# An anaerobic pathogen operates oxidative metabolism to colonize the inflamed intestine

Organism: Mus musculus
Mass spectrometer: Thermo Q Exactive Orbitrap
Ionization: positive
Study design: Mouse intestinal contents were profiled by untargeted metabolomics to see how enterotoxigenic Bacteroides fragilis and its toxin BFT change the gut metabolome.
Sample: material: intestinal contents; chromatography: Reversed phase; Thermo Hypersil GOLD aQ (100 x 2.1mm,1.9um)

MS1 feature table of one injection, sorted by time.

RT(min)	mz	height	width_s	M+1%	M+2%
9.72	514.2835	1.4e6	3	28	6
9.72	163.1330	9.0e5	2	-	-
9.73	118.0862	2.0e6	7	-	-
9.74	283.1111	9.8e5	3	17	5
9.74	413.1742	4.9e6	3	20	4
9.74	435.1561	1.8e6	3	21	5
9.76	83.0609	9.2e5	4	-	-
9.78	225.1122	8.3e5	3	14	-
9.79	207.1017	9.0e5	2	13	-
9.85	83.0609	1.1e6	2	-	-
9.86	559.9651	9.0e5	2	72	-
9.86	321.1444	8.5e5	4	17	-
9.86	83.0609	1.2e6	3	-	-
9.88	118.0862	2.0e6	8	-	-
9.89	588.1854	8.3e5	2	53	-
9.89	421.3060	7.5e5	3	25	4
9.91	484.2808	3.9e6	3	28	5
9.92	467.2502	2.1e6	3	24	4
9.93	536.2899	9.6e5	3	58	-
9.93	118.0862	2.0e6	3	-	-
9.93	489.2321	1.0e6	3	25	4
9.93	83.0609	1.1e6	4	-	-
9.95	311.1465	2.4e6	3	14	-
9.95	306.1911	2.3e6	3	14	-
9.96	289.1646	2.4e6	3	16	2
9.96	83.0609	9.9e5	1	-	-
9.97	502.3164	1.9e6	3	29	5
9.99	520.3111	8.3e5	4	55	-
10.00	83.0609	9.7e5	1	-	-
10.02	348.1440	8.4e5	3	24	-
10.03	118.0862	2.2e6	5	-	-
10.03	83.0609	1.1e6	11	-	-
10.03	293.0419	1.1e6	4	17	-
10.07	518.3478	9.4e5	3	27	5
10.07	118.0862	1.9e6	2	-	-
10.07	513.2995	8.4e5	3	27	7
10.19	549.3207	3.2e6	3	28	5
10.21	118.0862	1.9e6	1	-	-
10.23	502.3163	1.0e6	3	30	-
10.24	83.0609	1.1e6	4	-	-
10.25	234.1489	3.7e6	3	15	1
10.25	396.1714	1.5e6	3	-	-
10.25	437.1708	1.1e6	3	27	-
10.26	118.0862	2.1e6	5	-	-
10.29	324.2169	9.9e5	3	19	-
10.30	118.0862	2.0e6	1	-	-
10.33	118.0862	2.0e6	2	-	-
10.33	360.1554	8.7e5	3	18	-
10.37	519.3101	8.0e5	3	30	-
10.38	616.8192	1.3e6	3	66	-
10.39	118.0862	1.9e6	3	-	-
10.41	118.0862	1.9e6	1	-	-
10.41	83.0609	1.1e6	12	-	-
10.44	118.0862	2.1e6	2	-	-
10.44	516.2992	1.5e6	3	-	-
10.44	533.3257	8.3e5	3	35	4
10.46	118.0862	2.0e6	1	-	-
10.47	118.0862	1.9e6	1	-	-
10.47	83.0609	1.1e6	3	-	-
10.51	642.2770	1.1e6	3	30	7
10.53	227.1278	6.0e6	3	13	1
10.53	267.1203	3.8e6	2	12	1
10.53	262.1650	3.7e6	3	13	1
10.53	118.0862	2.1e6	6	-	-
10.53	245.1384	1.5e6	3	15	-
10.53	290.1962	1.2e6	4	11	-
10.53	83.0609	1.1e6	3	-	-
10.53	171.1493	9.0e5	4	11	-
10.53	209.1173	8.1e5	2	14	-
10.55	349.1792	1.6e6	3	17	5
10.56	642.8692	1.3e6	3	63	-
10.56	83.0609	1.1e6	1	-	-
10.57	83.0609	1.0e6	2	2	-
10.61	611.2667	1.6e6	3	30	8
10.63	532.2940	1.4e6	3	29	5
10.63	380.1915	8.3e5	3	17	-
10.65	260.1493	1.9e6	4	13	-
10.67	545.3189	1.2e6	3	61	-
10.70	83.0609	1.1e6	2	-	-
10.71	349.1791	3.5e6	3	16	5
10.71	219.1163	1.3e6	3	10	5
10.71	371.1611	1.3e6	3	18	5
10.72	255.0652	8.9e5	3	18	-
10.73	118.0862	2.2e6	11	-	-
10.76	486.3214	4.2e6	3	31	5
10.78	83.0609	1.2e6	6	-	-
10.80	325.1506	8.6e5	3	16	-
10.82	118.0862	2.1e6	5	-	-
10.88	651.3600	1.3e6	10	38	-
10.88	83.0609	1.1e6	3	-	-
10.88	448.1714	9.4e5	3	20	4
10.92	260.1493	1.5e6	4	14	-
10.93	225.1122	8.1e5	4	12	-
10.93	265.1046	7.8e5	4	14	-
10.95	83.0609	1.1e6	5	-	-
10.99	613.2824	1.6e6	3	29	7
11.02	255.0652	3.0e6	1	-	-
11.02	319.1652	3.5e6	3	20	2
11.05	118.0862	2.2e6	9	-	-
11.07	531.1050	3.7e6	3	34	7
